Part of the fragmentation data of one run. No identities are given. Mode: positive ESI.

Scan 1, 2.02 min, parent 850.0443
mz 213.119 abundance 9, mz 267.992 abundance 9, mz 461.002 abundance 9, mz 543.953 abundance 14, mz 563.968 abundance 12, mz 655.971 abundance 9, mz 675.976 abundance 13, mz 807.462 abundance 11, mz 808.002 abundance 100, mz 808.997 abundance 18

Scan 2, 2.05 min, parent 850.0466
mz 175.988 abundance 15, mz 299.928 abundance 13, mz 431.955 abundance 13, mz 543.977 abundance 11, mz 563.958 abundance 14, mz 655.965 abundance 16, mz 675.980 abundance 22, mz 676.970 abundance 9, mz 807.997 abundance 100, mz 809.004 abundance 27

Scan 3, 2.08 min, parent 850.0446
mz 237.981 abundance 7, mz 348.965 abundance 7, mz 530.516 abundance 7, mz 534.098 abundance 9, mz 543.955 abundance 7, mz 655.975 abundance 11, mz 675.981 abundance 27, mz 807.998 abundance 100, mz 809.001 abundance 20, mz 810.006 abundance 12

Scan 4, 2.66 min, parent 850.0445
mz 319.934 abundance 7, mz 411.942 abundance 9, mz 451.943 abundance 10, mz 543.965 abundance 11, mz 563.960 abundance 12, mz 655.962 abundance 10, mz 675.974 abundance 24, mz 676.996 abundance 9, mz 808.001 abundance 100, mz 809.006 abundance 28

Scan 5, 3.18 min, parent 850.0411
mz 256.975 abundance 10, mz 319.933 abundance 8, mz 369.223 abundance 7, mz 543.967 abundance 9, mz 583.967 abundance 8, mz 655.963 abundance 10, mz 656.987 abundance 8, mz 675.977 abundance 28, mz 808.001 abundance 100, mz 809.003 abundance 23

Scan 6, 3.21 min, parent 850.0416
mz 188.077 abundance 7, mz 250.916 abundance 8, mz 411.944 abundance 11, mz 431.947 abundance 9, mz 543.970 abundance 8, mz 583.966 abundance 7, mz 675.978 abundance 11, mz 677.997 abundance 7, mz 808.002 abundance 100, mz 808.992 abundance 24

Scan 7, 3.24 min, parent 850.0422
mz 231.947 abundance 7, mz 319.938 abundance 7, mz 388.749 abundance 6, mz 543.968 abundance 7, mz 563.969 abundance 14, mz 583.977 abundance 7, mz 655.982 abundance 8, mz 675.976 abundance 26, mz 807.999 abundance 100, mz 808.994 abundance 17

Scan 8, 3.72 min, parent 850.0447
mz 166.032 abundance 6, mz 211.148 abundance 9, mz 227.921 abundance 6, mz 317.933 abundance 9, mz 543.955 abundance 11, mz 564.947 abundance 6, mz 655.591 abundance 6, mz 675.989 abundance 16, mz 808.000 abundance 100, mz 809.005 abundance 21

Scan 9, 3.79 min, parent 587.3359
mz 186.091 abundance 9, mz 201.120 abundance 15, mz 254.139 abundance 15, mz 255.144 abundance 22, mz 272.170 abundance 12, mz 299.172 abundance 12, mz 367.213 abundance 9, mz 459.242 abundance 9, mz 498.342 abundance 12, mz 587.339 abundance 100

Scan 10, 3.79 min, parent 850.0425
mz 254.969 abundance 9, mz 411.943 abundance 10, mz 543.952 abundance 8, mz 545.557 abundance 8, mz 583.975 abundance 10, mz 655.958 abundance 8, mz 675.982 abundance 22, mz 693.966 abundance 8, mz 807.996 abundance 100, mz 808.998 abundance 21

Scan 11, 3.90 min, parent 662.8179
mz 120.066 abundance 24, mz 136.076 abundance 100, mz 159.081 abundance 30, mz 183.118 abundance 22, mz 219.135 abundance 32, mz 235.145 abundance 71, mz 236.144 abundance 27, mz 263.134 abundance 29, mz 539.256 abundance 28, mz 539.740 abundance 22

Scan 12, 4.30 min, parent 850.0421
mz 185.095 abundance 8, mz 440.025 abundance 8, mz 563.971 abundance 15, mz 564.966 abundance 9, mz 655.977 abundance 16, mz 675.992 abundance 12, mz 694.001 abundance 11, mz 698.134 abundance 9, mz 808.000 abundance 100, mz 809.005 abundance 17

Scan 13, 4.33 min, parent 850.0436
mz 185.093 abundance 12, mz 213.088 abundance 12, mz 234.970 abundance 13, mz 319.935 abundance 14, mz 359.943 abundance 12, mz 451.959 abundance 11, mz 543.962 abundance 12, mz 675.977 abundance 14, mz 807.999 abundance 100, mz 808.999 abundance 27

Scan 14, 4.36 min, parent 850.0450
mz 175.992 abundance 19, mz 274.997 abundance 10, mz 339.938 abundance 10, mz 391.928 abundance 10, mz 454.921 abundance 10, mz 543.968 abundance 11, mz 563.970 abundance 22, mz 675.975 abundance 26, mz 807.998 abundance 100, mz 808.988 abundance 14

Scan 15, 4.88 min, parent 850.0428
mz 234.958 abundance 12, mz 445.239 abundance 13, mz 543.965 abundance 11, mz 544.016 abundance 9, mz 563.963 abundance 14, mz 675.990 abundance 14, mz 748.311 abundance 11, mz 808.003 abundance 100, mz 809.022 abundance 27, mz 809.973 abundance 10

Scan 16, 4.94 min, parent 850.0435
mz 177.055 abundance 9, mz 236.959 abundance 10, mz 317.937 abundance 10, mz 431.950 abundance 10, mz 523.956 abundance 12, mz 655.964 abundance 11, mz 695.992 abundance 11, mz 808.002 abundance 100, mz 809.005 abundance 18, mz 809.987 abundance 13

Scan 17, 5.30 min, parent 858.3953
mz 157.099 abundance 16, mz 185.091 abundance 19, mz 218.130 abundance 15, mz 260.124 abundance 100, mz 261.125 abundance 31, mz 420.251 abundance 16, mz 501.298 abundance 16, mz 659.286 abundance 15, mz 672.305 abundance 20, mz 708.378 abundance 16

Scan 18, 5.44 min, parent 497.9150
mz 129.102 abundance 17, mz 130.068 abundance 16, mz 132.082 abundance 18, mz 159.091 abundance 100, mz 160.099 abundance 16, mz 177.055 abundance 31, mz 187.086 abundance 12, mz 263.101 abundance 13, mz 271.173 abundance 16, mz 387.267 abundance 15

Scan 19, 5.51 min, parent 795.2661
mz 127.039 abundance 12, mz 136.093 abundance 8, mz 145.029 abundance 14, mz 177.056 abundance 100, mz 178.059 abundance 13, mz 231.062 abundance 9, mz 339.108 abundance 26, mz 340.106 abundance 8, mz 395.101 abundance 8, mz 479.166 abundance 12

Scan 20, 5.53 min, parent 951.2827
mz 145.030 abundance 13, mz 177.058 abundance 48, mz 231.169 abundance 12, mz 233.164 abundance 13, mz 325.069 abundance 13, mz 377.054 abundance 13, mz 493.327 abundance 18, mz 495.123 abundance 100, mz 496.127 abundance 25, mz 497.121 abundance 16

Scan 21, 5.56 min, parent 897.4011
mz 143.117 abundance 11, mz 177.054 abundance 15, mz 279.187 abundance 14, mz 339.104 abundance 10, mz 439.233 abundance 19, mz 441.242 abundance 100, mz 442.247 abundance 15, mz 444.249 abundance 10, mz 479.149 abundance 11, mz 497.242 abundance 10

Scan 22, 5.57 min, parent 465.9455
mz 106.050 abundance 40, mz 157.131 abundance 40, mz 177.051 abundance 40, mz 253.166 abundance 100, mz 313.237 abundance 52, mz 323.191 abundance 41, mz 324.192 abundance 33, mz 341.224 abundance 43, mz 356.283 abundance 55, mz 463.269 abundance 49

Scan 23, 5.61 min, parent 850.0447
mz 234.129 abundance 13, mz 243.128 abundance 19, mz 258.972 abundance 13, mz 328.970 abundance 17, mz 543.971 abundance 23, mz 563.970 abundance 14, mz 675.965 abundance 16, mz 676.979 abundance 15, mz 808.003 abundance 100, mz 809.004 abundance 20

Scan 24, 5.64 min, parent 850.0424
mz 136.079 abundance 13, mz 161.955 abundance 14, mz 175.984 abundance 13, mz 217.080 abundance 14, mz 266.924 abundance 18, mz 330.955 abundance 13, mz 349.000 abundance 13, mz 675.979 abundance 18, mz 807.999 abundance 100, mz 808.992 abundance 22

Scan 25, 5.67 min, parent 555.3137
mz 120.080 abundance 18, mz 136.077 abundance 100, mz 167.093 abundance 13, mz 189.003 abundance 11, mz 249.161 abundance 39, mz 250.155 abundance 12, mz 277.156 abundance 10, mz 320.114 abundance 10, mz 331.937 abundance 10, mz 386.203 abundance 11

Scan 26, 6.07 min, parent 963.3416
mz 177.055 abundance 24, mz 183.150 abundance 8, mz 321.103 abundance 9, mz 339.105 abundance 13, mz 361.088 abundance 20, mz 379.096 abundance 17, mz 407.127 abundance 9, mz 479.144 abundance 8, mz 493.165 abundance 100, mz 494.171 abundance 26

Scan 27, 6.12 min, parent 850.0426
mz 296.207 abundance 11, mz 349.987 abundance 10, mz 422.718 abundance 11, mz 583.976 abundance 11, mz 627.990 abundance 11, mz 635.987 abundance 10, mz 655.982 abundance 11, mz 675.984 abundance 11, mz 807.999 abundance 100, mz 808.998 abundance 12

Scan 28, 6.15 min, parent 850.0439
mz 279.098 abundance 11, mz 384.047 abundance 12, mz 563.956 abundance 12, mz 655.963 abundance 14, mz 664.891 abundance 12, mz 675.980 abundance 21, mz 695.971 abundance 14, mz 807.906 abundance 11, mz 807.999 abundance 100, mz 808.978 abundance 26

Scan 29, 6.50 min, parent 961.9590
mz 177.055 abundance 38, mz 178.057 abundance 10, mz 339.118 abundance 6, mz 340.112 abundance 6, mz 361.090 abundance 25, mz 362.100 abundance 11, mz 379.101 abundance 27, mz 493.167 abundance 100, mz 494.171 abundance 27, mz 495.170 abundance 10

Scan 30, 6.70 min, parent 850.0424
mz 100.110 abundance 12, mz 187.952 abundance 13, mz 223.142 abundance 11, mz 248.919 abundance 15, mz 328.971 abundance 11, mz 655.986 abundance 11, mz 675.984 abundance 15, mz 804.886 abundance 13, mz 808.001 abundance 100, mz 808.994 abundance 49

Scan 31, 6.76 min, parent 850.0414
mz 147.063 abundance 10, mz 244.013 abundance 9, mz 451.947 abundance 13, mz 519.110 abundance 10, mz 543.962 abundance 12, mz 655.967 abundance 10, mz 655.981 abundance 14, mz 675.974 abundance 13, mz 808.001 abundance 100, mz 809.006 abundance 14

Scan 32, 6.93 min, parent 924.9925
mz 565.965 abundance 6, mz 677.975 abundance 16, mz 678.979 abundance 3, mz 789.990 abundance 14, mz 790.999 abundance 7, mz 922.010 abundance 100, mz 923.012 abundance 36

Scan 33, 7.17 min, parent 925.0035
mz 565.964 abundance 7, mz 566.951 abundance 4, mz 677.974 abundance 9, mz 678.976 abundance 4, mz 789.987 abundance 11, mz 790.997 abundance 5, mz 922.009 abundance 100, mz 923.009 abundance 35

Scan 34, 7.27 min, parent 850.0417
mz 175.987 abundance 12, mz 299.930 abundance 15, mz 431.934 abundance 16, mz 451.951 abundance 18, mz 460.990 abundance 12, mz 655.949 abundance 12, mz 675.977 abundance 21, mz 695.993 abundance 12, mz 807.998 abundance 100, mz 808.999 abundance 21

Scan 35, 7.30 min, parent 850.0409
mz 299.142 abundance 9, mz 389.947 abundance 10, mz 440.004 abundance 9, mz 451.947 abundance 12, mz 583.980 abundance 15, mz 675.978 abundance 18, mz 743.716 abundance 10, mz 808.004 abundance 100, mz 809.000 abundance 14, mz 809.092 abundance 9

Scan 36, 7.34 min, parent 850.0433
mz 175.988 abundance 11, mz 287.999 abundance 10, mz 594.271 abundance 9, mz 647.887 abundance 10, mz 664.914 abundance 12, mz 675.982 abundance 19, mz 693.992 abundance 10, mz 807.999 abundance 100, mz 809.001 abundance 19, mz 809.966 abundance 10

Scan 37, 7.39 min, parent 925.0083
mz 321.930 abundance 7, mz 341.936 abundance 3, mz 433.948 abundance 5, mz 565.964 abundance 8, mz 677.980 abundance 10, mz 789.985 abundance 14, mz 790.988 abundance 4, mz 922.011 abundance 100, mz 923.012 abundance 44

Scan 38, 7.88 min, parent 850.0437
mz 203.114 abundance 9, mz 348.979 abundance 12, mz 349.746 abundance 7, mz 359.939 abundance 9, mz 543.964 abundance 8, mz 563.972 abundance 8, mz 584.003 abundance 8, mz 675.979 abundance 19, mz 808.002 abundance 100, mz 809.001 abundance 16

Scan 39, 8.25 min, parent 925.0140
mz 321.931 abundance 3, mz 453.952 abundance 3, mz 545.952 abundance 3, mz 565.964 abundance 9, mz 677.973 abundance 8, mz 678.990 abundance 5, mz 789.990 abundance 14, mz 790.993 abundance 6, mz 922.010 abundance 100, mz 923.012 abundance 44

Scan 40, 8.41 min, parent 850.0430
mz 256.978 abundance 10, mz 313.103 abundance 12, mz 389.963 abundance 11, mz 537.121 abundance 11, mz 563.962 abundance 12, mz 583.983 abundance 21, mz 629.555 abundance 10, mz 675.980 abundance 31, mz 807.998 abundance 100, mz 808.993 abundance 14

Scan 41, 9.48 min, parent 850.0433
mz 134.095 abundance 10, mz 319.933 abundance 10, mz 451.952 abundance 11, mz 543.971 abundance 13, mz 655.967 abundance 12, mz 675.979 abundance 21, mz 695.994 abundance 9, mz 808.002 abundance 100, mz 809.004 abundance 18, mz 809.988 abundance 13

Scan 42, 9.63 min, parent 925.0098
mz 250.909 abundance 3, mz 453.955 abundance 5, mz 545.957 abundance 4, mz 565.965 abundance 8, mz 677.967 abundance 11, mz 678.987 abundance 4, mz 789.992 abundance 15, mz 790.984 abundance 7, mz 922.008 abundance 100, mz 923.012 abundance 35

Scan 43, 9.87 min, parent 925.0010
mz 321.925 abundance 3, mz 453.954 abundance 4, mz 565.962 abundance 5, mz 677.977 abundance 12, mz 789.991 abundance 12, mz 790.996 abundance 5, mz 922.012 abundance 100, mz 923.017 abundance 36

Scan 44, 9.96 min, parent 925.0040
mz 229.925 abundance 3, mz 321.932 abundance 3, mz 565.960 abundance 6, mz 566.957 abundance 3, mz 677.974 abundance 13, mz 678.971 abundance 3, mz 789.991 abundance 13, mz 922.011 abundance 100, mz 923.013 abundance 34

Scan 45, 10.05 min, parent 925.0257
mz 321.928 abundance 4, mz 453.952 abundance 4, mz 545.954 abundance 4, mz 565.964 abundance 5, mz 677.979 abundance 8, mz 789.992 abundance 18, mz 791.000 abundance 4, mz 922.009 abundance 100, mz 923.014 abundance 41

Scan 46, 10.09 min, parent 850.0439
mz 451.971 abundance 13, mz 469.947 abundance 12, mz 543.938 abundance 13, mz 563.976 abundance 12, mz 627.992 abundance 12, mz 675.976 abundance 13, mz 804.463 abundance 14, mz 808.001 abundance 100, mz 809.010 abundance 19, mz 810.011 abundance 21

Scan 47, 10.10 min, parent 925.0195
mz 433.940 abundance 5, mz 453.951 abundance 4, mz 565.954 abundance 4, mz 677.974 abundance 11, mz 789.987 abundance 13, mz 790.998 abundance 4, mz 922.009 abundance 100, mz 923.014 abundance 31

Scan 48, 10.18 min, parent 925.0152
mz 256.964 abundance 3, mz 565.966 abundance 7, mz 677.969 abundance 10, mz 678.977 abundance 4, mz 789.989 abundance 16, mz 790.990 abundance 5, mz 922.011 abundance 100, mz 923.013 abundance 46

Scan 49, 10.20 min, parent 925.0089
mz 453.939 abundance 3, mz 565.959 abundance 4, mz 677.978 abundance 12, mz 678.969 abundance 4, mz 789.995 abundance 12, mz 790.997 abundance 4, mz 921.803 abundance 3, mz 922.014 abundance 100, mz 923.012 abundance 32

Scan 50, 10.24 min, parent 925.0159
mz 453.946 abundance 4, mz 545.964 abundance 4, mz 565.960 abundance 6, mz 677.975 abundance 13, mz 678.977 abundance 4, mz 789.987 abundance 9, mz 790.986 abundance 5, mz 922.011 abundance 100, mz 923.012 abundance 39, mz 925.006 abundance 3

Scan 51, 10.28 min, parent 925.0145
mz 256.971 abundance 3, mz 321.932 abundance 6, mz 545.952 abundance 4, mz 565.960 abundance 7, mz 677.979 abundance 19, mz 678.976 abundance 5, mz 789.989 abundance 13, mz 790.985 abundance 5, mz 922.011 abundance 100, mz 923.013 abundance 37

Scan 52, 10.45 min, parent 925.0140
mz 454.943 abundance 4, mz 545.964 abundance 3, mz 565.964 abundance 4, mz 677.975 abundance 9, mz 789.990 abundance 12, mz 790.986 abundance 3, mz 922.010 abundance 100, mz 923.015 abundance 39

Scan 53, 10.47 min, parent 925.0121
mz 321.929 abundance 5, mz 453.952 abundance 3, mz 563.964 abundance 3, mz 565.962 abundance 6, mz 677.973 abundance 14, mz 789.984 abundance 16, mz 790.995 abundance 6, mz 922.010 abundance 100, mz 923.014 abundance 38

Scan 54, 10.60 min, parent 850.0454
mz 146.022 abundance 11, mz 216.951 abundance 10, mz 386.293 abundance 10, mz 465.265 abundance 12, mz 543.968 abundance 12, mz 656.081 abundance 10, mz 751.925 abundance 10, mz 808.002 abundance 100, mz 808.097 abundance 10, mz 810.052 abundance 10

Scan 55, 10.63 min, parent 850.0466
mz 328.969 abundance 11, mz 388.989 abundance 16, mz 411.936 abundance 12, mz 454.522 abundance 12, mz 655.961 abundance 18, mz 656.980 abundance 11, mz 675.982 abundance 23, mz 807.998 abundance 100, mz 809.001 abundance 21, mz 810.002 abundance 12

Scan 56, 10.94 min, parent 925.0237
mz 258.959 abundance 3, mz 453.946 abundance 4, mz 565.968 abundance 6, mz 657.959 abundance 3, mz 677.976 abundance 12, mz 789.989 abundance 13, mz 790.997 abundance 6, mz 791.979 abundance 3, mz 922.010 abundance 100, mz 923.012 abundance 42

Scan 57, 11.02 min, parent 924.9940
mz 341.931 abundance 4, mz 342.927 abundance 4, mz 453.949 abundance 4, mz 565.961 abundance 13, mz 566.958 abundance 4, mz 677.977 abundance 12, mz 789.991 abundance 16, mz 790.984 abundance 5, mz 922.009 abundance 100, mz 923.012 abundance 43

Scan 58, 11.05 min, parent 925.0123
mz 247.927 abundance 3, mz 454.940 abundance 3, mz 565.964 abundance 7, mz 566.979 abundance 4, mz 677.971 abundance 10, mz 678.973 abundance 5, mz 789.987 abundance 15, mz 791.001 abundance 6, mz 922.011 abundance 100, mz 923.011 abundance 44

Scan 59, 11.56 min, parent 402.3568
mz 136.889 abundance 7, mz 136.921 abundance 8, mz 228.971 abundance 9, mz 240.874 abundance 7, mz 283.263 abundance 100, mz 283.323 abundance 8, mz 284.269 abundance 20, mz 285.202 abundance 9, mz 305.747 abundance 11, mz 323.220 abundance 7

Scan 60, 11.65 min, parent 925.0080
mz 321.928 abundance 7, mz 453.951 abundance 4, mz 545.950 abundance 5, mz 565.968 abundance 7, mz 566.957 abundance 4, mz 677.977 abundance 10, mz 789.987 abundance 22, mz 790.991 abundance 5, mz 922.011 abundance 100, mz 923.010 abundance 45

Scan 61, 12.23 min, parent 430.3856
mz 119.043 abundance 8, mz 138.988 abundance 6, mz 158.957 abundance 11, mz 216.166 abundance 10, mz 267.288 abundance 6, mz 310.793 abundance 8, mz 311.293 abundance 100, mz 312.297 abundance 31, mz 312.335 abundance 7, mz 313.291 abundance 7

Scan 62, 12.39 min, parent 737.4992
mz 226.945 abundance 14, mz 427.194 abundance 7, mz 442.752 abundance 10, mz 492.333 abundance 8, mz 514.146 abundance 10, mz 590.793 abundance 8, mz 597.906 abundance 8, mz 603.316 abundance 8, mz 639.093 abundance 9, mz 737.503 abundance 100

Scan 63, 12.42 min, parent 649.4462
mz 102.071 abundance 4, mz 323.220 abundance 5, mz 365.131 abundance 4, mz 418.982 abundance 4, mz 464.269 abundance 5, mz 495.260 abundance 4, mz 584.309 abundance 4, mz 646.445 abundance 4, mz 647.513 abundance 4, mz 649.447 abundance 100

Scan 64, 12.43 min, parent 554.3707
mz 115.962 abundance 8, mz 133.087 abundance 8, mz 158.957 abundance 8, mz 336.266 abundance 10, mz 340.223 abundance 11, mz 371.153 abundance 11, mz 459.248 abundance 9, mz 546.850 abundance 9, mz 551.358 abundance 9, mz 554.375 abundance 100

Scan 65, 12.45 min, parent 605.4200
mz 138.952 abundance 4, mz 158.962 abundance 4, mz 272.872 abundance 6, mz 354.185 abundance 4, mz 402.761 abundance 4, mz 460.212 abundance 4, mz 573.163 abundance 4, mz 589.386 abundance 4, mz 601.186 abundance 4, mz 605.419 abundance 100

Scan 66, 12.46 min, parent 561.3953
mz 184.887 abundance 7, mz 250.983 abundance 4, mz 334.058 abundance 4, mz 350.181 abundance 5, mz 359.222 abundance 5, mz 390.336 abundance 4, mz 459.000 abundance 6, mz 499.286 abundance 5, mz 559.442 abundance 4, mz 561.396 abundance 100

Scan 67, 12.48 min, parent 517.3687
mz 174.953 abundance 6, mz 189.031 abundance 7, mz 226.941 abundance 6, mz 282.048 abundance 7, mz 311.256 abundance 5, mz 338.866 abundance 6, mz 349.187 abundance 5, mz 436.496 abundance 6, mz 497.944 abundance 6, mz 517.371 abundance 100

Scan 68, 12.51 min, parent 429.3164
mz 121.962 abundance 5, mz 149.054 abundance 7, mz 158.967 abundance 11, mz 184.978 abundance 7, mz 220.956 abundance 6, mz 348.046 abundance 6, mz 396.162 abundance 6, mz 414.221 abundance 6, mz 419.105 abundance 6, mz 429.316 abundance 100

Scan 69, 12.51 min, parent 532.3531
mz 188.107 abundance 10, mz 232.105 abundance 9, mz 344.336 abundance 8, mz 373.315 abundance 10, mz 399.871 abundance 9, mz 434.001 abundance 10, mz 473.310 abundance 8, mz 528.433 abundance 9, mz 529.967 abundance 9, mz 532.357 abundance 100

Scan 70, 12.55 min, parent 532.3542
mz 216.102 abundance 10, mz 297.235 abundance 9, mz 329.238 abundance 15, mz 362.872 abundance 8, mz 397.232 abundance 9, mz 426.825 abundance 10, mz 471.356 abundance 9, mz 497.325 abundance 12, mz 498.339 abundance 8, mz 532.359 abundance 100

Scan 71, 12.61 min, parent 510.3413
mz 141.981 abundance 9, mz 157.123 abundance 10, mz 166.084 abundance 11, mz 301.951 abundance 9, mz 334.255 abundance 9, mz 337.260 abundance 8, mz 431.339 abundance 11, mz 469.343 abundance 9, mz 507.234 abundance 10, mz 510.343 abundance 100

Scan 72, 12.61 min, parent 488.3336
mz 168.832 abundance 9, mz 173.037 abundance 8, mz 224.059 abundance 9, mz 291.155 abundance 8, mz 329.277 abundance 8, mz 355.126 abundance 8, mz 409.878 abundance 8, mz 446.306 abundance 8, mz 453.805 abundance 10, mz 488.330 abundance 100

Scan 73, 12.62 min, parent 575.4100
mz 129.990 abundance 8, mz 156.983 abundance 8, mz 172.106 abundance 8, mz 185.081 abundance 11, mz 269.176 abundance 9, mz 277.103 abundance 10, mz 360.325 abundance 9, mz 434.760 abundance 9, mz 501.339 abundance 9, mz 575.414 abundance 100

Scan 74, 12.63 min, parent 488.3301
mz 233.119 abundance 6, mz 295.170 abundance 6, mz 429.279 abundance 6, mz 430.438 abundance 6, mz 449.339 abundance 7, mz 479.047 abundance 7, mz 482.569 abundance 8, mz 485.393 abundance 8, mz 486.345 abundance 6, mz 488.331 abundance 100

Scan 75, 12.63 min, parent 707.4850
mz 115.087 abundance 7, mz 158.969 abundance 7, mz 171.097 abundance 7, mz 184.894 abundance 7, mz 226.954 abundance 12, mz 371.155 abundance 7, mz 379.323 abundance 6, mz 488.340 abundance 7, mz 686.357 abundance 7, mz 707.488 abundance 100

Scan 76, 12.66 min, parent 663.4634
mz 158.962 abundance 5, mz 288.922 abundance 5, mz 346.144 abundance 5, mz 464.449 abundance 5, mz 537.812 abundance 6, mz 548.402 abundance 5, mz 569.923 abundance 5, mz 646.480 abundance 5, mz 661.096 abundance 5, mz 663.467 abundance 100

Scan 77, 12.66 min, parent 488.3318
mz 234.056 abundance 6, mz 268.240 abundance 6, mz 281.904 abundance 7, mz 320.278 abundance 6, mz 386.356 abundance 6, mz 396.784 abundance 7, mz 426.816 abundance 7, mz 447.156 abundance 6, mz 462.162 abundance 8, mz 488.334 abundance 100

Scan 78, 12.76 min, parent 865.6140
mz 109.103 abundance 6, mz 158.959 abundance 10, mz 216.931 abundance 6, mz 329.232 abundance 6, mz 371.168 abundance 7, mz 418.881 abundance 6, mz 430.921 abundance 7, mz 862.517 abundance 6, mz 863.453 abundance 7, mz 865.616 abundance 100

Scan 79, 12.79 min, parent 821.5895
mz 158.964 abundance 9, mz 197.976 abundance 5, mz 200.950 abundance 7, mz 226.950 abundance 11, mz 230.933 abundance 6, mz 238.919 abundance 6, mz 265.961 abundance 5, mz 266.952 abundance 5, mz 362.925 abundance 5, mz 821.593 abundance 100

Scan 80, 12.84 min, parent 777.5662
mz 226.955 abundance 11, mz 227.958 abundance 10, mz 299.188 abundance 4, mz 439.162 abundance 4, mz 541.998 abundance 4, mz 558.299 abundance 4, mz 677.443 abundance 5, mz 693.977 abundance 8, mz 775.005 abundance 4, mz 777.569 abundance 100

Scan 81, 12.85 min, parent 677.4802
mz 135.000 abundance 5, mz 200.954 abundance 14, mz 226.948 abundance 6, mz 230.827 abundance 5, mz 336.927 abundance 5, mz 401.205 abundance 4, mz 481.249 abundance 5, mz 629.025 abundance 5, mz 643.887 abundance 5, mz 677.479 abundance 100

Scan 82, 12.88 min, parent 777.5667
mz 226.952 abundance 7, mz 243.942 abundance 8, mz 294.941 abundance 8, mz 336.931 abundance 7, mz 339.042 abundance 8, mz 425.137 abundance 9, mz 439.150 abundance 7, mz 728.238 abundance 8, mz 747.038 abundance 7, mz 777.567 abundance 100

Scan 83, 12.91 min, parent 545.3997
mz 268.869 abundance 2, mz 272.186 abundance 2, mz 287.743 abundance 3, mz 294.746 abundance 3, mz 339.147 abundance 3, mz 344.196 abundance 2, mz 372.155 abundance 2, mz 474.355 abundance 3, mz 536.665 abundance 2, mz 545.401 abundance 100

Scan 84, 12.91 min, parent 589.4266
mz 184.892 abundance 9, mz 236.976 abundance 6, mz 304.263 abundance 6, mz 408.188 abundance 6, mz 409.214 abundance 6, mz 496.973 abundance 6, mz 505.492 abundance 6, mz 554.788 abundance 6, mz 587.559 abundance 10, mz 589.427 abundance 100

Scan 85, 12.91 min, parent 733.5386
mz 158.968 abundance 10, mz 188.102 abundance 5, mz 226.947 abundance 9, mz 265.966 abundance 6, mz 325.203 abundance 11, mz 360.824 abundance 5, mz 371.177 abundance 5, mz 455.010 abundance 5, mz 632.360 abundance 6, mz 733.542 abundance 100

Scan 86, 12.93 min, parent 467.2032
mz 129.984 abundance 11, mz 158.965 abundance 13, mz 198.966 abundance 100, mz 216.975 abundance 12, mz 224.948 abundance 13, mz 242.955 abundance 18, mz 278.248 abundance 11, mz 311.093 abundance 43, mz 312.088 abundance 13, mz 355.079 abundance 66

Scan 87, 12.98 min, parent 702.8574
mz 158.964 abundance 38, mz 171.876 abundance 6, mz 226.952 abundance 100, mz 230.935 abundance 8, mz 292.972 abundance 8, mz 294.941 abundance 7, mz 362.931 abundance 17, mz 430.913 abundance 13, mz 567.493 abundance 7, mz 669.526 abundance 7

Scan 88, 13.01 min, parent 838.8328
mz 142.939 abundance 12, mz 158.962 abundance 29, mz 222.221 abundance 10, mz 226.952 abundance 100, mz 227.955 abundance 10, mz 291.876 abundance 10, mz 362.925 abundance 28, mz 430.915 abundance 19, mz 632.564 abundance 11, mz 806.982 abundance 11

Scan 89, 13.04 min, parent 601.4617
mz 128.948 abundance 4, mz 158.966 abundance 6, mz 180.978 abundance 5, mz 226.951 abundance 8, mz 287.139 abundance 5, mz 311.088 abundance 4, mz 329.267 abundance 6, mz 536.964 abundance 4, mz 599.371 abundance 4, mz 601.462 abundance 100

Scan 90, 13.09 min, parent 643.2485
mz 221.178 abundance 5, mz 255.242 abundance 6, mz 283.261 abundance 17, mz 284.269 abundance 7, mz 372.159 abundance 6, mz 494.840 abundance 5, mz 606.393 abundance 5, mz 606.882 abundance 12, mz 641.581 abundance 7, mz 643.253 abundance 100

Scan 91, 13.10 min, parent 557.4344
mz 300.915 abundance 4, mz 301.210 abundance 38, mz 302.215 abundance 8, mz 344.181 abundance 5, mz 345.175 abundance 4, mz 399.342 abundance 4, mz 480.093 abundance 5, mz 537.370 abundance 4, mz 547.447 abundance 4, mz 557.437 abundance 100

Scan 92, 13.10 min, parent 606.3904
mz 158.962 abundance 12, mz 226.227 abundance 10, mz 277.222 abundance 9, mz 366.925 abundance 9, mz 501.508 abundance 11, mz 570.855 abundance 9, mz 603.445 abundance 90, mz 603.520 abundance 10, mz 604.450 abundance 90, mz 606.394 abundance 100

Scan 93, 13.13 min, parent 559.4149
mz 141.053 abundance 4, mz 301.209 abundance 6, mz 303.073 abundance 4, mz 393.142 abundance 4, mz 395.469 abundance 4, mz 513.948 abundance 4, mz 532.394 abundance 4, mz 557.431 abundance 13, mz 557.834 abundance 4, mz 559.417 abundance 100

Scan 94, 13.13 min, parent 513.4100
mz 107.963 abundance 4, mz 128.951 abundance 7, mz 158.970 abundance 4, mz 310.284 abundance 4, mz 381.749 abundance 4, mz 407.428 abundance 4, mz 414.019 abundance 4, mz 447.350 abundance 4, mz 511.347 abundance 4, mz 513.410 abundance 100

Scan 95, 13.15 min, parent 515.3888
mz 102.093 abundance 4, mz 106.944 abundance 3, mz 128.957 abundance 3, mz 183.930 abundance 3, mz 197.934 abundance 3, mz 427.434 abundance 3, mz 438.670 abundance 3, mz 454.391 abundance 3, mz 513.411 abundance 28, mz 515.391 abundance 100

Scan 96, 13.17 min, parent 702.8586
mz 123.951 abundance 9, mz 158.963 abundance 34, mz 161.024 abundance 9, mz 226.951 abundance 100, mz 227.956 abundance 11, mz 294.934 abundance 10, mz 362.923 abundance 28, mz 449.293 abundance 11, mz 669.948 abundance 9, mz 670.942 abundance 9

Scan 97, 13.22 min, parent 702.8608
mz 158.964 abundance 33, mz 175.138 abundance 7, mz 207.041 abundance 8, mz 226.952 abundance 100, mz 316.950 abundance 8, mz 670.443 abundance 8, mz 670.964 abundance 8, mz 672.450 abundance 7, mz 678.403 abundance 11, mz 700.430 abundance 7

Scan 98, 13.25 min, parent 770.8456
mz 146.107 abundance 8, mz 158.964 abundance 20, mz 172.119 abundance 16, mz 180.978 abundance 9, mz 208.832 abundance 9, mz 226.951 abundance 100, mz 227.955 abundance 8, mz 297.885 abundance 8, mz 362.926 abundance 15, mz 400.190 abundance 10

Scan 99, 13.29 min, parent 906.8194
mz 128.962 abundance 8, mz 158.963 abundance 22, mz 216.916 abundance 8, mz 226.950 abundance 100, mz 228.949 abundance 8, mz 265.964 abundance 8, mz 362.925 abundance 40, mz 430.914 abundance 25, mz 431.912 abundance 9, mz 821.694 abundance 8

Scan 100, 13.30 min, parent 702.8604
mz 158.966 abundance 32, mz 172.122 abundance 7, mz 216.931 abundance 8, mz 226.952 abundance 100, mz 362.921 abundance 9, mz 430.913 abundance 14, mz 699.979 abundance 19, mz 700.366 abundance 8, mz 700.476 abundance 22, mz 700.976 abundance 12

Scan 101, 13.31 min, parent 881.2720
mz 116.052 abundance 34, mz 129.990 abundance 16, mz 158.964 abundance 19, mz 172.116 abundance 56, mz 226.953 abundance 22, mz 265.964 abundance 20, mz 471.103 abundance 100, mz 472.107 abundance 28, mz 473.101 abundance 57, mz 474.106 abundance 29

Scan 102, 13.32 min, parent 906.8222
mz 158.964 abundance 35, mz 161.016 abundance 7, mz 197.981 abundance 7, mz 223.071 abundance 8, mz 226.953 abundance 100, mz 294.938 abundance 15, mz 313.300 abundance 7, mz 362.927 abundance 27, mz 430.917 abundance 12, mz 552.231 abundance 7

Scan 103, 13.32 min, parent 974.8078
mz 135.150 abundance 6, mz 158.967 abundance 12, mz 226.950 abundance 100, mz 227.957 abundance 8, mz 362.925 abundance 18, mz 364.932 abundance 10, mz 430.915 abundance 25, mz 498.897 abundance 10, mz 566.895 abundance 8, mz 738.144 abundance 7

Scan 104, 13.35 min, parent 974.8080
mz 158.965 abundance 21, mz 226.952 abundance 100, mz 265.960 abundance 14, mz 323.113 abundance 9, mz 362.927 abundance 51, mz 430.914 abundance 51, mz 431.921 abundance 9, mz 432.914 abundance 12, mz 566.886 abundance 17, mz 636.852 abundance 9

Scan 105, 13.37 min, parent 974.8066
mz 158.963 abundance 15, mz 202.975 abundance 7, mz 226.952 abundance 100, mz 227.087 abundance 6, mz 294.938 abundance 9, mz 362.925 abundance 12, mz 363.924 abundance 8, mz 430.911 abundance 26, mz 479.130 abundance 6, mz 498.900 abundance 12

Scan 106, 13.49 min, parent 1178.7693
mz 158.963 abundance 19, mz 200.952 abundance 13, mz 226.952 abundance 100, mz 362.917 abundance 31, mz 430.911 abundance 23, mz 498.897 abundance 30, mz 567.912 abundance 13, mz 608.578 abundance 13, mz 634.885 abundance 22, mz 770.864 abundance 16

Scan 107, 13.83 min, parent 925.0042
mz 319.933 abundance 4, mz 565.958 abundance 6, mz 677.978 abundance 12, mz 678.978 abundance 3, mz 789.985 abundance 13, mz 790.993 abundance 4, mz 922.009 abundance 100, mz 923.011 abundance 39

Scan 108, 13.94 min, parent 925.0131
mz 321.930 abundance 3, mz 545.954 abundance 3, mz 565.959 abundance 6, mz 677.976 abundance 11, mz 789.989 abundance 11, mz 790.988 abundance 6, mz 922.010 abundance 100, mz 923.015 abundance 43

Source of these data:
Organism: Psychotria gracilenta
Acquired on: impact
Preparation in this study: Plant extracts analysed at 10x, 20x or 100x dilution by LC-MS/MS on a Bruker impact QTOF.
Study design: Leaf extracts of several Rubiaceae species (Psychotria, Palicourea, Coussarea) were profiled by LC-MS for metabolite comparison across species. Samples were run at different dilutions with several biological replicates per species.
Dose: 20x dilution
Material: plant extract
Title: Psychotria Plant Extracts
